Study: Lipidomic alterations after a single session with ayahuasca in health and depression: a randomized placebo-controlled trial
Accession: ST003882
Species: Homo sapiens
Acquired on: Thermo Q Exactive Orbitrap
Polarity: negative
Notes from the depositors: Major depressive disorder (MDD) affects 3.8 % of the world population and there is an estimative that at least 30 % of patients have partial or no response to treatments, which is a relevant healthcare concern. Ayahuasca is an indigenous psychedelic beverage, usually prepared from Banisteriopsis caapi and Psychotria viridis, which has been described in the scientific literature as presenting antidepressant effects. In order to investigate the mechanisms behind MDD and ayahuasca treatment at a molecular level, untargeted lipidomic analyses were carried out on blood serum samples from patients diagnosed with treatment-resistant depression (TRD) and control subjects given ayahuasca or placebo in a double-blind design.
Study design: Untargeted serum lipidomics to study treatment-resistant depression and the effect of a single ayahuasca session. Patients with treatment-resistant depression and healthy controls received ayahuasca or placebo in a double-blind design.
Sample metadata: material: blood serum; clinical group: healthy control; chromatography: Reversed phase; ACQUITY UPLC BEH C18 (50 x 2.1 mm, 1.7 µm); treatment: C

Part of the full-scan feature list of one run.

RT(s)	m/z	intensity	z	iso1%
689	283.2281	1.7e5	-	-
689	165.0669	1.9e5	-	-
689	563.5768	1.5e5	-	-
690	377.2184	2.1e5	-	-
690	150.0019	2.0e5	-	-
690	297.1346	1.7e5	-	-
691	703.7331	4.1e5	-	-
691	621.0016	3.0e5	-	-
691	687.5720	2.9e5	-	-
691	224.0234	2.1e5	-	-
691	485.3085	2.1e5	-	-
692	717.7494	4.1e5	1	69
692	125.0431	2.5e5	-	-
692	489.1911	2.2e5	-	-
692	487.2545	1.9e5	-	-
692	355.0107	1.7e5	-	-
692	475.1747	2.2e5	-	-
692	357.2284	2.0e5	-	-
692	471.2598	1.9e5	-	-
693	549.5616	2.8e5	-	-
693	431.2653	1.9e5	-	-
694	141.0225	3.2e5	-	-
694	299.2231	2.0e5	-	-
694	478.2294	1.7e5	-	-
695	285.1709	3.4e5	-	-
695	473.2390	2.5e5	-	-
695	523.2559	2.1e5	-	-
695	385.2596	1.9e5	-	-
695	847.6524	2.8e5	-	-
695	745.7808	2.6e5	-	-
695	204.0000	1.8e5	-	-
695	149.0608	1.8e5	-	-
696	351.2519	2.9e5	-	-
696	577.5925	2.6e5	-	-
696	381.1687	2.0e5	-	-
696	353.1734	1.6e5	-	-
697	389.2183	3.6e5	-	-
697	173.0819	3.1e5	-	-
697	397.3323	2.4e5	-	-
697	351.1217	2.3e5	-	-
697	213.0770	2.2e5	-	-
697	280.9789	3.0e5	-	-
697	759.7958	2.9e5	-	-
697	159.1026	2.7e5	-	-
697	687.3634	2.1e5	-	-
697	401.2543	1.9e5	-	-
697	627.0184	1.9e5	-	-
697	231.1238	1.7e5	-	-
697	353.1994	1.7e5	-	-
698	194.9887	2.8e5	-	-
698	233.1030	2.4e5	-	-
698	255.0877	2.3e5	-	-
698	447.2712	2.3e5	-	-
698	491.2487	1.9e5	-	-
698	387.2391	1.8e5	-	-
699	461.2394	3.7e5	-	-
699	343.1399	2.5e5	-	-
699	335.1267	2.2e5	-	-
699	329.1971	2.0e5	-	-
699	406.2883	1.7e5	-	-
700	790.5392	3.8e5	-	-
700	643.5548	3.1e5	-	-
700	425.3274	2.6e5	-	-
700	411.1792	2.5e5	-	-
700	457.9988	2.3e5	-	-
700	165.0669	1.9e5	-	-
700	396.1473	1.9e5	-	-
700	198.9756	1.9e5	-	-
700	131.0713	1.8e5	-	-
700	415.2704	1.8e5	-	-
700	591.5719	1.5e5	-	-
700	202.0295	3.4e5	-	-
700	477.3248	2.3e5	-	-
700	150.0019	2.2e5	-	-
700	377.1822	1.9e5	-	-
700	291.1453	1.6e5	-	-
701	509.3537	2.6e5	-	-
701	300.0808	2.0e5	-	-
701	215.0100	1.9e5	-	-
701	199.0529	1.9e5	-	-
701	517.2648	1.7e5	-	-
702	459.2603	4.4e5	-	-
702	371.1714	4.3e5	-	-
702	787.8268	2.1e5	-	-
702	355.2125	1.6e5	-	-
702	394.1734	3.3e5	-	-
702	433.2443	3.1e5	-	-
702	206.9945	3.0e5	-	-
702	253.1072	2.8e5	-	-
702	255.1604	2.5e5	-	-
702	801.8428	2.5e5	-	-
702	341.3061	2.0e5	-	-
702	301.0106	2.0e5	-	-
702	353.3063	2.0e5	-	-
703	413.2207	4.5e5	-	-
703	239.1288	3.6e5	-	-
703	377.2179	2.0e5	-	-
703	531.3173	2.0e5	-	-
703	349.1423	1.9e5	-	-
703	541.3229	1.7e5	-	-
703	269.1029	1.7e5	-	-
703	387.2753	1.7e5	-	-
703	413.3273	1.5e5	-	-
704	403.1972	4.8e5	-	-
704	294.1794	3.3e5	-	-
704	791.5419	2.0e5	-	-
704	214.1087	1.9e5	-	-
704	353.1734	1.8e5	-	-
704	459.2965	1.7e5	-	-
704	328.1840	1.6e5	-	-
705	561.3266	2.8e5	-	-
705	467.3739	2.0e5	-	-
705	478.2292	2.0e5	-	-
705	471.2599	1.9e5	-	-
705	419.2284	3.5e5	-	-
705	443.2285	2.7e5	-	-
705	501.3069	2.1e5	-	-
705	352.2129	2.0e5	-	-
705	231.1239	1.7e5	-	-
705	234.1581	1.6e5	-	-
706	202.0294	3.0e5	-	-
706	450.1984	2.3e5	-	-
706	295.0954	1.9e5	-	-
707	389.1822	4.9e5	-	-
707	113.0609	4.6e5	-	-
707	431.2649	2.6e5	-	-
707	501.2707	2.3e5	-	-
707	267.1238	2.3e5	-	-
707	122.0329	2.2e5	-	-
707	391.3062	2.1e5	-	-
707	399.2755	1.9e5	-	-
707	369.2647	1.8e5	-	-
707	424.3879	1.6e5	-	-
707	457.2449	3.3e5	-	-
707	141.0225	3.0e5	-	-
707	401.1815	3.0e5	-	-
707	343.2125	3.0e5	-	-
707	431.1918	2.2e5	-	-
707	355.1761	2.2e5	-	-
707	436.1826	1.9e5	-	-
708	366.2707	4.1e5	-	-
708	361.2235	3.6e5	-	-
708	383.2804	3.4e5	-	-
708	401.2543	2.7e5	-	-
708	387.2390	1.9e5	-	-
708	668.6026	1.7e5	-	-
709	215.1289	3.9e5	-	-
709	371.2076	3.9e5	-	-
709	345.1920	3.5e5	-	-
709	245.1394	3.4e5	-	-
709	417.2496	3.3e5	-	-
709	213.1134	3.3e5	-	-
709	257.1761	3.0e5	-	-
709	323.2208	2.9e5	-	-
709	357.2284	2.4e5	-	-
709	385.2234	2.2e5	-	-
709	843.8901	2.1e5	-	-
709	195.1027	2.0e5	-	-
709	137.0608	1.9e5	-	-
709	281.1396	1.7e5	-	-
710	214.1531	2.8e5	-	-
710	171.0663	2.8e5	-	-
710	495.4419	2.7e5	-	-
710	341.1605	2.5e5	-	-
710	241.0716	2.1e5	-	-
710	126.0924	2.1e5	-	-
710	371.2804	2.1e5	-	-
710	247.1187	1.9e5	-	-
710	351.2519	1.7e5	-	-
710	461.2759	3.0e5	-	-
710	473.2390	2.8e5	-	-
710	394.2707	2.5e5	-	-
710	491.2489	2.3e5	-	-
710	279.1636	1.9e5	-	-
710	178.9783	1.9e5	-	-
710	413.2909	1.9e5	-	-
710	471.2227	1.7e5	-	-
711	242.2207	4.2e5	-	-
711	453.3952	2.8e5	-	-
711	141.0222	2.8e5	-	-
711	194.9886	2.3e5	-	-
711	575.3432	2.1e5	-	-
711	413.2543	2.0e5	-	-
711	485.3094	2.0e5	-	-
711	314.1685	1.7e5	-	-
712	465.4311	5.1e5	-	-
712	667.5997	4.3e5	-	-
712	684.5978	4.0e5	-	-
712	517.3015	3.1e5	-	-
712	211.0976	2.7e5	-	-
712	126.9050	2.6e5	-	-
712	150.0019	2.3e5	-	-
712	243.1965	2.2e5	-	-
712	475.2909	2.1e5	-	-
712	423.4208	1.7e5	-	-
713	325.3112	4.4e5	-	-
713	373.2232	3.0e5	-	-
713	112.0768	2.9e5	-	-
713	283.1184	2.9e5	-	-
713	253.1435	2.6e5	-	-
